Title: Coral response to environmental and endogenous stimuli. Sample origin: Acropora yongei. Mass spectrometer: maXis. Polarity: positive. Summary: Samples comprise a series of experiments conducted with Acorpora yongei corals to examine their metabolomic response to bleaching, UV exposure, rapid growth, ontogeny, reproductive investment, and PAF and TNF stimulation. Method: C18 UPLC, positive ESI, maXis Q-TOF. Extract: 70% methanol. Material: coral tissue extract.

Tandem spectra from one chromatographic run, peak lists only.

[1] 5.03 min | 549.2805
	(547.2437,100)
	(480.4853,65)
	(479.1862,50)
	(470.2971,51)
	(465.2825,48)
	(463.2242,51)
	(460.9184,63)
	(459.2579,47)
	(457.3151,59)
	(441.2063,47)
	(439.1584,85)
	(425.2181,64)
	(418.1929,63)
	(412.1994,70)
	(406.1409,58)
	(397.9605,52)
	(389.2193,48)
	(372.8037,68)
	(351.2227,71)
	(331.2661,77)
	(326.0815,54)
	(317.0952,51)
	(310.1732,49)
	(283.0852,61)
	(275.2017,60)
	(249.1471,53)
	(249.1157,61)
	(239.1686,47)
	(233.0891,75)
	(169.9479,60)
	(163.0708,54)
	(157.0386,65)
	(156.0426,67)
	(145.0991,51)
	(123.0441,61)
	(119.0808,60)

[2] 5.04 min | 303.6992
	(300.9236,13)
	(299.8818,15)
	(293.2152,11)
	(274.1397,10)
	(265.2211,20)
	(254.9130,19)
	(252.9499,11)
	(250.2194,14)
	(240.0928,10)
	(239.0947,14)
	(237.9514,12)
	(224.9248,10)
	(218.9361,12)
	(217.9214,17)
	(212.1635,17)
	(209.1306,17)
	(208.9350,13)
	(198.9093,10)
	(193.1611,14)
	(187.0749,12)
	(184.0751,100)
	(181.1210,12)
	(180.1474,11)
	(179.1417,22)
	(158.0453,12)
	(149.0111,12)
	(142.0207,10)
	(135.0016,12)
	(125.0634,13)
	(124.9989,14)
	(123.0772,14)
	(111.0445,11)
	(107.0853,16)
	(107.0482,11)
	(104.1108,12)
	(95.0865,16)

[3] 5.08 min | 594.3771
	(577.3539,80)
	(576.3532,66)
	(574.3390,50)
	(492.2977,49)
	(441.2746,67)
	(423.2109,43)
	(420.1500,45)
	(409.2161,43)
	(357.1415,43)
	(352.1681,46)
	(347.2184,48)
	(335.1396,43)
	(327.2875,43)
	(326.8987,47)
	(311.1459,46)
	(311.0967,44)
	(305.2206,42)
	(301.0799,60)
	(300.9383,51)
	(284.9542,43)
	(267.1148,61)
	(265.1138,47)
	(255.0886,46)
	(249.0976,45)
	(226.9597,42)
	(221.1124,42)
	(193.1229,57)
	(184.0689,46)
	(176.1502,50)
	(148.0511,57)
	(131.0450,50)
	(127.0480,46)
	(125.0505,55)
	(124.0465,60)
	(123.0798,44)
	(104.1076,100)

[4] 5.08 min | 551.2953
	(549.2675,100)
	(548.2537,43)
	(491.2517,23)
	(441.1727,34)
	(432.7998,29)
	(411.8614,27)
	(403.2396,25)
	(403.2036,26)
	(391.0129,29)
	(389.2269,27)
	(377.1983,36)
	(363.1795,49)
	(360.1348,26)
	(359.1256,25)
	(358.1297,30)
	(349.2387,25)
	(335.1651,27)
	(328.9866,26)
	(326.9203,29)
	(309.8764,30)
	(309.2076,26)
	(291.1454,32)
	(291.1216,24)
	(281.1540,23)
	(275.0573,24)
	(265.1344,26)
	(221.1154,23)
	(198.1445,24)
	(197.0702,25)
	(191.0212,27)
	(179.1423,26)
	(166.0534,25)
	(161.0346,28)
	(132.0973,27)
	(113.0567,32)
	(110.0321,32)

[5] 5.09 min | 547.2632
	(531.2570,53)
	(520.1689,58)
	(503.2716,71)
	(435.2336,80)
	(433.2057,63)
	(426.4638,61)
	(426.1720,81)
	(420.2642,62)
	(417.9785,52)
	(387.2207,60)
	(385.2025,75)
	(373.1662,68)
	(359.1301,53)
	(351.1120,60)
	(348.1387,54)
	(331.0969,61)
	(323.1494,54)
	(321.0421,76)
	(317.1848,62)
	(313.1782,75)
	(312.1190,63)
	(311.9995,86)
	(307.1463,72)
	(285.1693,71)
	(277.1009,56)
	(260.2221,100)
	(257.1843,72)
	(223.0966,63)
	(218.1307,63)
	(217.1301,68)
	(207.1416,84)
	(193.1202,51)
	(184.0743,72)
	(159.1134,66)
	(132.9886,54)
	(111.0092,51)

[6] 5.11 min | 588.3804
	(588.3734,21)
	(504.2871,7)
	(503.2716,11)
	(471.9827,7)
	(465.1375,8)
	(459.8177,8)
	(426.8292,7)
	(426.1798,9)
	(406.3102,8)
	(405.2992,17)
	(377.1863,9)
	(373.0735,8)
	(369.2203,7)
	(356.1902,8)
	(331.2622,14)
	(321.9731,7)
	(297.1351,7)
	(289.2229,12)
	(289.1552,7)
	(261.0282,10)
	(259.1602,8)
	(258.1112,10)
	(257.0979,8)
	(223.1023,7)
	(213.1710,7)
	(209.0829,7)
	(185.1124,9)
	(185.0718,7)
	(184.0746,100)
	(177.1605,7)
	(170.0988,8)
	(167.0549,8)
	(107.9646,8)
	(106.0644,7)
	(105.9168,7)
	(104.1072,30)

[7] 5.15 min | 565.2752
	(563.3055,5)
	(563.2625,4)
	(549.2615,5)
	(548.2482,6)
	(547.2572,8)
	(531.2602,4)
	(515.2228,4)
	(502.2906,4)
	(443.3788,5)
	(442.1755,10)
	(441.1717,30)
	(440.1606,18)
	(439.1577,100)
	(427.1595,4)
	(410.1899,4)
	(409.1473,4)
	(405.1871,5)
	(393.9966,6)
	(363.1835,4)
	(357.1045,7)
	(342.7412,4)
	(331.1431,4)
	(331.0996,6)
	(277.1108,4)
	(263.1284,4)
	(245.1862,4)
	(243.9413,5)
	(237.1111,4)
	(213.1009,5)
	(205.0867,4)
	(203.0612,4)
	(195.0994,4)
	(185.0742,5)
	(157.9653,4)
	(156.0402,5)
	(124.0839,4)

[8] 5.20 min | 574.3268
	(571.4465,9)
	(516.2627,7)
	(515.2545,16)
	(496.2389,7)
	(465.0341,10)
	(463.1948,11)
	(449.2291,12)
	(448.1982,9)
	(437.1114,7)
	(419.9942,12)
	(402.1924,7)
	(395.2166,8)
	(395.1828,9)
	(395.1160,7)
	(379.0086,8)
	(372.2126,7)
	(369.1932,8)
	(329.0534,7)
	(304.9558,9)
	(293.0973,7)
	(292.1645,7)
	(271.0677,7)
	(261.1180,8)
	(260.1188,7)
	(232.9709,7)
	(211.0636,8)
	(200.1183,6)
	(185.0782,8)
	(184.0737,100)
	(147.0790,11)
	(141.0809,9)
	(132.0971,8)
	(125.0014,9)
	(123.0773,7)
	(115.0416,8)
	(101.0681,7)

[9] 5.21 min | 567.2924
	(522.3185,16)
	(519.1381,15)
	(487.2054,15)
	(456.9880,16)
	(442.1727,38)
	(441.2487,20)
	(441.1718,100)
	(440.1652,18)
	(431.2189,21)
	(430.1781,16)
	(413.0893,17)
	(411.1512,21)
	(406.8877,15)
	(390.1312,16)
	(389.1388,25)
	(385.2448,21)
	(374.8628,24)
	(358.1183,32)
	(354.9965,18)
	(337.2444,17)
	(331.1006,26)
	(303.0820,21)
	(302.8950,18)
	(280.1266,15)
	(279.1179,15)
	(277.1070,32)
	(269.2751,15)
	(269.0956,16)
	(259.0790,18)
	(225.1221,16)
	(185.0392,17)
	(181.0856,20)
	(158.0555,21)
	(156.0379,22)
	(143.1068,19)
	(110.0716,17)

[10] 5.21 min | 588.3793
	(586.3137,14)
	(529.8074,11)
	(485.2745,9)
	(477.2284,10)
	(476.3289,13)
	(475.7861,10)
	(474.8142,10)
	(451.0725,15)
	(441.1734,15)
	(440.3420,10)
	(408.2698,11)
	(405.2985,18)
	(402.8872,9)
	(382.8268,12)
	(382.3830,11)
	(375.2097,9)
	(361.1310,12)
	(359.1030,12)
	(352.1151,11)
	(351.2605,9)
	(349.1600,11)
	(332.1328,9)
	(331.2610,19)
	(323.1524,12)
	(319.1010,11)
	(301.1622,13)
	(237.1480,11)
	(235.1662,9)
	(214.1744,12)
	(203.1704,10)
	(185.0762,15)
	(184.0736,100)
	(179.0700,12)
	(158.9625,13)
	(135.0527,9)
	(124.9959,11)

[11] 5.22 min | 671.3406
	(669.3112,100)
	(574.2137,35)
	(556.8170,35)
	(540.9554,60)
	(525.1132,39)
	(520.2222,41)
	(509.8120,36)
	(509.2747,39)
	(501.7513,46)
	(469.9997,37)
	(467.9784,50)
	(458.2864,53)
	(453.1712,39)
	(451.2625,42)
	(439.2066,35)
	(416.7294,46)
	(404.0583,36)
	(398.9063,42)
	(387.0710,50)
	(349.2342,42)
	(347.1768,53)
	(327.1715,50)
	(293.0597,43)
	(281.1500,37)
	(277.2063,42)
	(253.1053,57)
	(235.1234,36)
	(224.1079,41)
	(223.0932,46)
	(203.0853,38)
	(197.0837,35)
	(180.0727,40)
	(179.0407,42)
	(163.0584,38)
	(145.1016,42)
	(144.0655,52)

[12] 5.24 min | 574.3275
	(540.3159,5)
	(535.1062,5)
	(535.0555,5)
	(515.2507,5)
	(476.4629,5)
	(453.2555,5)
	(449.2104,10)
	(448.2100,34)
	(385.0997,5)
	(373.1842,6)
	(367.1735,5)
	(361.9971,6)
	(355.1048,5)
	(345.1326,5)
	(324.8607,5)
	(312.1158,5)
	(258.1106,7)
	(239.0916,5)
	(237.1109,5)
	(237.0833,6)
	(226.0933,6)
	(192.9398,5)
	(192.0314,5)
	(185.0752,16)
	(184.1142,6)
	(184.0728,100)
	(181.0245,6)
	(163.1294,5)
	(144.0797,6)
	(126.0021,5)
	(125.0020,5)
	(123.0374,5)
	(107.9665,5)
	(104.1078,19)
	(99.0414,5)
	(97.0766,5)

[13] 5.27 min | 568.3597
	(566.7983,13)
	(566.3546,16)
	(565.2784,14)
	(550.3226,20)
	(549.2604,24)
	(467.1909,12)
	(443.2467,59)
	(442.2425,100)
	(441.1607,14)
	(439.2275,14)
	(395.1313,12)
	(393.9177,12)
	(389.1441,17)
	(348.1899,13)
	(348.1157,11)
	(332.1088,16)
	(331.0979,22)
	(315.1423,12)
	(315.1010,13)
	(314.9268,16)
	(309.1719,16)
	(307.2154,12)
	(307.1770,12)
	(275.1822,12)
	(271.1693,13)
	(241.0623,12)
	(240.9109,16)
	(202.0684,13)
	(184.0651,13)
	(181.0836,24)
	(177.0544,12)
	(168.0697,15)
	(140.0380,13)
	(132.1004,12)
	(123.0773,15)
	(104.1062,40)

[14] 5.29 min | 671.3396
	(669.4733,64)
	(623.2507,62)
	(609.2155,62)
	(597.1041,81)
	(596.1318,75)
	(585.3021,67)
	(582.3111,72)
	(581.8934,78)
	(575.2825,86)
	(552.2758,69)
	(517.1039,80)
	(513.0390,70)
	(509.2730,86)
	(461.2394,77)
	(449.2356,86)
	(446.1743,66)
	(445.2457,70)
	(423.2509,69)
	(421.1777,84)
	(406.2656,69)
	(405.1472,59)
	(387.0671,78)
	(366.1213,78)
	(351.1783,91)
	(344.1466,73)
	(294.9331,59)
	(292.1338,66)
	(291.0735,100)
	(277.1765,80)
	(274.1960,64)
	(269.1379,67)
	(251.1335,72)
	(221.1534,73)
	(197.0837,78)
	(152.9852,92)
	(109.1028,78)

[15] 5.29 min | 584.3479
	(582.3495,6)
	(582.3159,9)
	(581.3558,6)
	(581.2886,7)
	(574.1613,6)
	(568.3677,6)
	(495.1975,7)
	(463.2033,6)
	(451.3260,8)
	(443.2030,9)
	(416.4614,8)
	(411.8524,7)
	(410.8312,9)
	(389.2157,8)
	(379.2023,6)
	(359.1557,9)
	(353.1989,7)
	(309.1194,9)
	(307.1875,7)
	(307.1561,10)
	(281.9047,8)
	(277.1831,7)
	(256.9094,6)
	(253.1464,6)
	(235.1478,6)
	(209.0704,9)
	(202.1590,6)
	(196.2213,7)
	(193.0921,6)
	(185.0736,21)
	(184.0733,100)
	(173.0573,9)
	(171.1202,8)
	(169.1189,8)
	(104.1078,9)
	(98.9960,7)

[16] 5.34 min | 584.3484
	(567.3139,14)
	(566.3232,17)
	(563.3865,4)
	(548.3094,5)
	(524.2418,4)
	(523.2258,4)
	(520.7572,4)
	(502.2009,4)
	(497.2583,4)
	(446.2997,4)
	(424.0491,4)
	(404.9063,4)
	(403.2741,4)
	(371.9625,5)
	(363.2097,5)
	(356.6552,4)
	(338.1911,5)
	(308.1296,6)
	(279.1477,5)
	(262.1412,4)
	(258.1066,4)
	(255.1576,4)
	(247.0905,4)
	(201.1554,5)
	(185.1282,4)
	(185.0787,9)
	(184.0733,100)
	(183.1055,5)
	(181.0271,4)
	(177.0462,5)
	(169.0979,5)
	(166.0608,4)
	(133.1006,5)
	(124.9994,6)
	(104.1073,15)
	(98.9820,6)

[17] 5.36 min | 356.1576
	(315.1352,18)
	(314.1532,18)
	(313.0597,19)
	(312.8705,23)
	(309.2273,19)
	(299.9091,19)
	(298.8794,18)
	(285.0269,20)
	(279.0329,21)
	(276.1171,22)
	(275.1217,100)
	(228.0583,25)
	(223.0927,26)
	(201.0057,18)
	(195.0924,20)
	(194.9295,21)
	(194.0996,19)
	(191.0336,24)
	(190.0507,23)
	(185.0116,21)
	(183.0489,20)
	(175.0471,22)
	(173.0308,19)
	(170.0723,23)
	(163.8647,22)
	(156.0375,99)
	(155.0273,19)
	(151.0806,18)
	(147.0303,18)
	(130.9995,27)
	(127.0721,19)
	(119.0850,21)
	(112.9906,18)
	(110.9689,19)
	(109.0651,21)
	(98.9799,23)

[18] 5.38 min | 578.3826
	(576.4619,17)
	(576.3464,28)
	(576.2851,18)
	(575.2518,22)
	(561.3596,43)
	(560.3570,100)
	(507.4824,23)
	(504.2909,17)
	(445.2708,18)
	(441.3236,19)
	(424.0208,18)
	(413.2508,21)
	(409.2835,22)
	(409.1869,22)
	(391.2008,19)
	(386.2061,20)
	(384.9165,20)
	(373.1729,19)
	(367.1157,19)
	(353.1913,19)
	(350.1273,19)
	(317.0883,18)
	(309.1263,26)
	(290.9308,21)
	(288.9112,22)
	(229.0988,21)
	(194.0944,19)
	(184.0719,68)
	(178.1082,17)
	(170.0829,18)
	(135.1174,25)
	(132.1176,17)
	(132.0983,60)
	(123.0795,25)
	(123.0375,25)
	(104.1063,78)

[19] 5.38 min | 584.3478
	(582.3157,4)
	(581.1013,4)
	(567.3219,8)
	(566.3248,15)
	(551.3546,4)
	(549.3098,4)
	(548.3094,6)
	(441.8046,4)
	(381.1851,4)
	(359.2234,4)
	(355.1801,4)
	(351.2080,4)
	(349.1597,5)
	(337.2735,4)
	(281.0999,4)
	(259.1278,4)
	(258.1165,5)
	(253.1115,4)
	(251.1649,4)
	(223.1050,5)
	(214.1306,4)
	(211.1473,5)
	(210.9652,4)
	(197.1060,4)
	(185.0778,5)
	(184.0728,100)
	(177.0490,4)
	(166.0709,6)
	(138.0666,5)
	(124.9996,7)
	(123.0839,4)
	(123.0331,4)
	(105.1112,5)
	(104.1260,4)
	(104.1067,15)
	(89.9608,4)

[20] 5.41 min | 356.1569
	(335.0553,16)
	(331.1579,19)
	(315.1638,17)
	(314.1541,16)
	(313.1501,27)
	(311.0656,26)
	(295.0563,18)
	(294.0597,21)
	(293.0564,51)
	(276.1313,30)
	(275.1218,100)
	(275.0416,14)
	(237.0609,23)
	(228.0569,72)
	(219.0492,18)
	(219.0176,20)
	(203.1021,16)
	(203.0232,16)
	(201.0088,15)
	(194.0956,53)
	(191.0219,28)
	(182.0340,18)
	(173.0124,20)
	(161.1298,21)
	(158.9952,15)
	(156.0365,45)
	(155.0272,15)
	(147.0304,56)
	(145.1017,17)
	(142.9990,13)
	(133.1005,12)
	(131.0024,22)
	(124.9902,12)
	(119.0859,13)
	(105.0707,13)
	(98.9723,21)

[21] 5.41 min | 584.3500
	(584.3511,7)
	(582.3719,11)
	(581.3726,9)
	(567.3218,7)
	(566.3140,15)
	(564.3210,11)
	(549.3306,8)
	(523.3211,7)
	(447.1167,8)
	(438.1607,7)
	(417.1848,7)
	(412.0061,8)
	(405.0834,9)
	(399.1769,7)
	(398.3463,9)
	(386.1087,7)
	(381.1738,7)
	(317.0815,7)
	(311.2309,9)
	(300.8895,7)
	(284.1212,7)
	(264.1595,8)
	(258.1103,11)
	(240.0963,7)
	(197.1297,7)
	(190.1335,7)
	(185.0781,16)
	(184.1172,10)
	(184.0723,100)
	(180.1076,7)
	(154.0579,8)
	(142.0921,7)
	(133.1032,8)
	(111.0803,7)
	(104.1069,28)
	(95.0831,7)

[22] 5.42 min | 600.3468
	(571.3040,9)
	(549.3010,10)
	(541.2762,9)
	(531.0498,9)
	(523.2045,10)
	(463.8377,9)
	(455.1055,10)
	(449.1473,11)
	(434.2204,11)
	(411.1340,12)
	(385.2097,11)
	(383.1930,11)
	(375.2522,9)
	(357.1542,10)
	(344.2575,9)
	(341.1297,9)
	(334.1816,11)
	(309.2001,9)
	(293.0633,9)
	(284.1212,10)
	(281.1369,17)
	(276.1241,10)
	(256.0968,10)
	(256.0585,9)
	(249.1035,10)
	(237.0804,9)
	(231.1702,10)
	(227.1333,12)
	(196.0375,9)
	(195.1024,9)
	(193.0867,9)
	(184.0731,100)
	(179.1074,11)
	(175.1556,10)
	(163.1170,9)
	(161.0925,9)

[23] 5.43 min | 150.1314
	(150.1274,15)
	(137.1143,3)
	(137.0467,2)
	(136.9852,4)
	(136.9186,3)
	(136.8255,2)
	(136.1067,19)
	(135.1038,100)
	(134.0963,55)
	(133.0743,4)
	(132.0811,4)
	(122.0979,5)
	(121.0822,7)
	(120.9122,1)
	(120.0803,26)
	(119.0695,10)
	(117.0612,5)
	(108.0825,4)
	(107.0739,8)
	(103.0505,3)
	(102.0509,4)
	(101.9122,4)
	(94.0651,6)
	(93.0564,4)
	(91.0495,4)

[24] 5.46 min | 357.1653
	(355.1881,33)
	(348.1510,19)
	(311.0614,27)
	(309.1213,21)
	(294.0572,19)
	(293.0548,61)
	(276.1285,65)
	(275.1260,41)
	(275.0458,26)
	(269.1346,25)
	(267.1109,20)
	(266.1128,20)
	(261.0261,31)
	(237.0643,20)
	(230.0553,21)
	(228.0596,84)
	(219.0505,32)
	(203.0994,20)
	(196.1042,19)
	(196.0819,19)
	(195.0983,31)
	(194.0931,54)
	(183.0492,20)
	(174.0325,19)
	(161.1277,21)
	(158.9956,22)
	(156.0372,100)
	(148.0798,19)
	(147.1147,29)
	(147.0338,46)
	(139.0458,21)
	(135.1174,21)
	(133.1102,20)
	(131.0027,38)
	(120.0950,19)
	(105.0194,28)

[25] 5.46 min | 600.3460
	(582.3102,4)
	(568.3533,3)
	(566.3319,5)
	(548.3182,6)
	(477.2324,3)
	(476.2225,3)
	(475.2213,11)
	(474.2230,27)
	(469.2511,5)
	(457.2239,4)
	(456.2152,6)
	(437.1985,4)
	(429.9880,4)
	(394.8582,4)
	(357.1481,4)
	(299.1037,7)
	(293.0630,3)
	(289.1852,4)
	(285.0812,5)
	(281.1333,7)
	(281.0999,7)
	(272.2090,4)
	(253.0735,4)
	(185.1528,3)
	(185.0784,7)
	(184.0734,100)
	(183.1570,5)
	(179.1125,4)
	(175.1054,5)
	(123.0795,4)
	(122.1077,4)
	(117.0783,3)
	(107.9645,4)
	(105.1119,9)
	(104.1057,19)
	(93.0697,3)

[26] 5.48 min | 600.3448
	(597.4139,5)
	(569.3583,6)
	(566.3153,8)
	(548.3137,12)
	(500.7743,7)
	(476.2311,5)
	(475.2274,9)
	(474.2256,29)
	(469.2740,5)
	(456.2052,11)
	(449.2767,7)
	(444.0444,6)
	(379.1781,6)
	(357.1850,6)
	(352.1540,6)
	(319.1819,5)
	(298.1676,7)
	(276.9837,7)
	(263.1860,7)
	(240.0955,7)
	(239.0945,6)
	(198.0847,7)
	(197.1307,7)
	(185.0761,10)
	(184.0728,100)
	(181.0270,7)
	(180.8931,7)
	(168.0461,6)
	(166.0578,11)
	(165.0974,7)
	(133.0959,6)
	(124.9981,12)
	(124.0814,6)
	(122.0305,8)
	(105.1069,6)
	(104.1078,13)

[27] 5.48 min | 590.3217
	(587.3535,7)
	(576.3699,9)
	(508.2796,9)
	(503.2816,11)
	(503.2754,10)
	(485.2711,8)
	(468.3088,6)
	(468.2559,18)
	(468.2055,7)
	(465.5566,6)
	(423.3031,10)
	(418.2899,7)
	(405.3008,37)
	(402.8741,6)
	(387.2830,6)
	(377.1154,6)
	(376.3004,6)
	(356.9443,6)
	(332.2859,6)
	(331.2575,18)
	(331.0302,6)
	(289.2120,9)
	(260.0580,6)
	(253.1996,6)
	(251.1612,7)
	(221.1913,6)
	(213.1528,5)
	(185.0757,10)
	(184.0729,100)
	(179.0616,6)
	(175.1446,6)
	(173.0229,6)
	(167.1495,6)
	(132.1021,15)
	(131.0945,6)
	(104.1069,6)

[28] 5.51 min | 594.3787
	(594.3702,28)
	(576.3691,14)
	(560.3529,18)
	(538.3237,15)
	(508.2828,28)
	(468.2601,40)
	(453.1872,17)
	(414.0150,14)
	(406.1965,16)
	(387.2225,24)
	(386.2238,31)
	(385.1032,17)
	(383.2036,14)
	(357.1538,20)
	(355.1194,21)
	(351.1847,15)
	(347.1873,14)
	(346.1799,34)
	(339.1724,15)
	(334.4135,14)
	(331.1099,21)
	(314.2379,20)
	(309.0943,16)
	(307.1551,19)
	(306.1556,100)
	(295.1136,17)
	(279.1309,15)
	(250.1261,14)
	(234.1360,15)
	(195.0060,22)
	(184.0769,15)
	(176.0851,21)
	(165.0796,15)
	(132.1012,77)
	(123.0417,14)
	(104.1038,34)

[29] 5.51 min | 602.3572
	(600.2484,5)
	(599.3126,6)
	(567.3536,5)
	(567.2331,5)
	(481.2179,5)
	(476.2373,6)
	(435.0449,5)
	(414.2256,5)
	(381.1960,6)
	(367.6682,5)
	(352.1535,6)
	(336.2503,5)
	(312.1388,6)
	(298.1711,5)
	(281.1004,5)
	(265.0555,6)
	(262.9149,5)
	(258.1096,9)
	(256.0943,13)
	(255.0048,6)
	(237.1130,6)
	(232.1327,5)
	(227.0937,6)
	(222.0850,7)
	(212.1545,5)
	(197.1280,7)
	(190.0781,6)
	(186.0743,6)
	(185.0793,5)
	(184.0734,100)
	(181.1181,5)
	(149.0960,6)
	(144.0819,5)
	(139.0362,5)
	(109.1004,5)
	(104.1076,25)

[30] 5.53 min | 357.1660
	(355.1906,18)
	(333.1718,18)
	(315.1630,35)
	(311.0654,24)
	(295.0580,11)
	(293.0540,34)
	(277.1319,15)
	(276.1283,100)
	(261.0268,12)
	(237.0605,17)
	(228.0576,15)
	(227.0289,10)
	(219.0504,19)
	(217.0416,14)
	(216.1239,12)
	(204.1031,15)
	(204.0785,11)
	(203.0206,12)
	(195.1021,66)
	(193.0392,12)
	(191.0379,27)
	(185.0105,12)
	(177.0024,12)
	(158.9935,13)
	(156.0372,40)
	(147.1161,15)
	(147.0296,26)
	(138.0266,14)
	(136.9928,12)
	(135.1140,12)
	(131.0900,10)
	(131.0012,24)
	(124.0504,11)
	(121.0980,14)
	(112.9914,14)
	(107.0863,15)

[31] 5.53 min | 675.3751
	(673.3503,15)
	(453.2000,9)
	(420.8338,10)
	(352.2534,42)
	(351.2518,41)
	(341.1693,9)
	(305.1463,12)
	(278.2091,9)
	(260.2094,19)
	(259.2030,100)
	(242.1998,19)
	(241.1958,44)
	(231.2072,27)
	(199.1484,15)
	(185.1346,9)
	(182.1292,11)
	(181.0833,9)
	(175.1465,12)
	(175.1074,11)
	(173.1340,13)
	(171.1166,11)
	(163.1092,15)
	(163.0615,23)
	(161.1339,38)
	(159.1174,9)
	(157.1015,14)
	(149.1337,13)
	(147.1414,10)
	(147.1133,15)
	(135.1155,19)
	(135.0786,9)
	(131.0859,12)
	(119.0818,10)
	(109.0999,12)
	(107.0892,9)
	(105.0695,9)

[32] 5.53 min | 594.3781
	(576.3386,4)
	(551.1201,3)
	(504.2777,3)
	(486.2599,3)
	(470.2652,4)
	(469.2625,24)
	(468.9682,2)
	(468.2585,100)
	(467.9560,3)
	(450.2434,3)
	(449.2473,3)
	(425.3120,2)
	(411.1854,2)
	(407.3013,3)
	(407.1758,2)
	(407.1477,2)
	(406.3043,2)
	(394.3476,2)
	(387.2209,4)
	(381.2738,2)
	(375.0970,2)
	(361.1189,2)
	(346.1893,2)
	(336.9660,2)
	(332.2662,3)
	(323.1337,2)
	(306.1510,5)
	(304.2778,2)
	(297.1514,2)
	(238.0739,2)
	(221.1115,3)
	(195.1436,2)
	(173.0202,5)
	(132.1007,12)
	(105.1115,3)
	(104.1062,15)

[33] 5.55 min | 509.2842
	(507.2614,41)
	(492.2336,38)
	(491.3157,47)
	(475.9238,51)
	(473.2488,36)
	(433.1996,40)
	(401.1942,34)
	(371.1527,36)
	(365.1615,44)
	(356.9933,35)
	(348.2189,37)
	(328.8793,35)
	(323.2088,39)
	(311.1059,34)
	(297.1307,47)
	(295.1581,44)
	(292.9228,34)
	(283.0781,43)
	(261.0691,58)
	(259.0814,49)
	(251.9883,35)
	(237.1137,73)
	(229.1677,36)
	(203.0480,100)
	(185.0468,50)
	(180.0857,37)
	(179.1415,36)
	(176.0649,45)
	(162.9437,43)
	(145.1013,42)
	(137.0953,34)
	(135.0038,40)
	(131.0876,37)
	(123.0762,41)
	(123.0414,39)
	(122.1031,34)

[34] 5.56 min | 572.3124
	(415.3118,14)
	(388.2905,48)
	(387.2888,100)
	(369.2777,15)
	(357.1474,15)
	(353.8828,15)
	(314.2731,14)
	(313.2549,21)
	(303.1609,17)
	(285.2688,18)
	(285.1646,17)
	(269.2222,28)
	(253.1364,15)
	(235.1473,16)
	(229.2159,15)
	(215.0193,19)
	(210.1206,17)
	(203.1869,15)
	(189.1577,16)
	(185.1335,19)
	(183.1189,22)
	(183.1000,15)
	(182.0808,15)
	(181.0832,15)
	(173.1302,28)
	(171.1198,28)
	(159.0023,23)
	(140.0565,18)
	(134.1034,16)
	(131.0843,32)
	(129.0540,15)
	(120.0817,16)
	(119.0871,16)
	(111.0807,20)
	(96.0829,14)
	(91.0526,33)

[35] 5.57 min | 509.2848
	(507.3520,69)
	(507.2970,73)
	(507.2560,80)
	(449.2815,70)
	(443.1271,63)
	(430.1610,59)
	(426.1889,67)
	(407.2405,68)
	(404.8116,63)
	(401.3143,67)
	(394.1899,100)
	(381.2275,70)
	(373.2611,75)
	(370.1417,64)
	(353.9731,67)
	(349.1914,64)
	(348.9662,75)
	(347.1913,61)
	(336.1886,67)
	(335.1895,67)
	(319.8832,64)
	(305.0736,86)
	(304.8720,72)
	(300.8786,68)
	(259.0828,80)
	(236.1466,91)
	(223.9230,62)
	(223.0484,62)
	(221.1147,59)
	(221.0762,84)
	(187.0014,96)
	(169.1057,80)
	(164.9136,62)
	(147.1150,78)
	(139.0058,61)
	(133.1052,75)

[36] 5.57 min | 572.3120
	(468.8437,19)
	(392.0749,17)
	(387.2867,100)
	(369.2157,21)
	(295.2473,18)
	(293.0526,19)
	(292.2015,19)
	(285.1381,20)
	(283.1019,17)
	(275.0499,20)
	(274.8057,20)
	(263.1734,16)
	(263.0605,21)
	(254.1446,17)
	(253.1094,19)
	(235.2052,20)
	(231.1909,20)
	(224.1494,21)
	(207.1380,20)
	(196.0818,20)
	(187.9960,19)
	(173.0310,17)
	(168.0721,18)
	(165.1284,24)
	(155.0746,27)
	(149.1326,16)
	(138.0665,18)
	(131.0719,17)
	(130.0531,21)
	(129.0722,23)
	(124.1126,22)
	(117.0696,17)
	(115.0371,21)
	(107.0853,17)
	(104.1077,18)
	(91.0532,23)

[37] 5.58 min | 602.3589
	(599.2061,16)
	(587.3301,19)
	(585.3693,15)
	(583.4161,15)
	(582.3953,40)
	(566.3353,15)
	(532.9492,16)
	(498.2219,14)
	(477.2382,27)
	(476.2510,25)
	(474.2153,15)
	(467.2248,13)
	(405.2790,15)
	(398.1233,15)
	(396.2065,14)
	(395.2114,29)
	(375.2207,14)
	(368.8219,14)
	(357.1366,15)
	(347.0504,25)
	(322.1260,15)
	(312.1180,24)
	(308.1821,16)
	(295.1516,17)
	(281.0997,15)
	(261.1852,20)
	(258.1076,18)
	(231.1667,15)
	(213.0456,16)
	(189.0809,16)
	(185.0741,15)
	(184.0732,100)
	(136.0604,20)
	(125.0000,18)
	(123.1191,15)
	(104.1088,34)

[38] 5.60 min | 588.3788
	(588.3783,46)
	(572.2629,14)
	(563.7413,13)
	(485.2766,14)
	(429.2246,12)
	(422.2481,16)
	(405.3071,33)
	(403.2703,20)
	(383.1886,13)
	(371.8207,12)
	(369.6863,13)
	(367.2262,12)
	(349.2674,15)
	(335.0803,14)
	(332.3391,15)
	(331.2509,23)
	(321.1160,13)
	(321.0697,13)
	(289.2798,13)
	(286.1573,12)
	(269.0463,12)
	(260.0511,21)
	(254.1573,12)
	(247.1251,13)
	(239.0754,12)
	(211.0923,14)
	(185.0762,12)
	(184.0720,100)
	(167.0712,19)
	(159.1155,13)
	(151.1126,13)
	(107.0832,12)
	(104.1059,14)
	(99.0831,15)
	(98.9801,12)
	(88.0400,13)

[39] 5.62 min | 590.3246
	(468.2602,24)
	(428.2152,19)
	(416.2824,18)
	(403.2820,41)
	(400.2866,22)
	(388.3326,18)
	(387.2906,35)
	(369.2739,18)
	(350.2762,19)
	(330.2563,20)
	(313.2535,41)
	(295.2428,25)
	(294.1064,19)
	(249.1095,19)
	(231.1719,18)
	(229.1590,19)
	(211.1270,21)
	(191.1693,19)
	(189.1302,19)
	(184.0751,100)
	(173.0196,19)
	(171.1216,25)
	(157.1042,21)
	(155.0108,19)
	(151.1518,18)
	(149.0938,18)
	(147.1223,19)
	(145.1127,23)
	(139.1115,23)
	(136.0837,18)
	(129.0723,18)
	(121.1053,19)
	(104.1068,32)
	(103.0423,23)
	(98.9841,28)
	(95.0849,17)

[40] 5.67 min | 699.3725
	(696.3333,45)
	(605.3162,45)
	(574.7620,36)
	(523.1401,39)
	(518.8429,44)
	(508.8281,38)
	(508.2267,36)
	(502.6787,42)
	(501.0959,42)
	(456.3965,36)
	(455.1729,41)
	(453.1784,72)
	(438.1727,35)
	(437.1944,100)
	(411.1860,42)
	(369.1738,38)
	(359.2385,39)
	(358.6650,67)
	(350.1682,37)
	(296.1475,40)
	(285.2223,47)
	(283.1790,38)
	(267.2052,38)
	(261.2111,42)
	(247.0970,43)
	(239.1040,38)
	(229.1621,41)
	(213.1677,41)
	(207.0723,38)
	(196.9551,38)
	(181.0889,45)
	(161.1403,38)
	(161.0948,79)
	(151.0833,47)
	(121.1025,44)
	(107.9644,41)
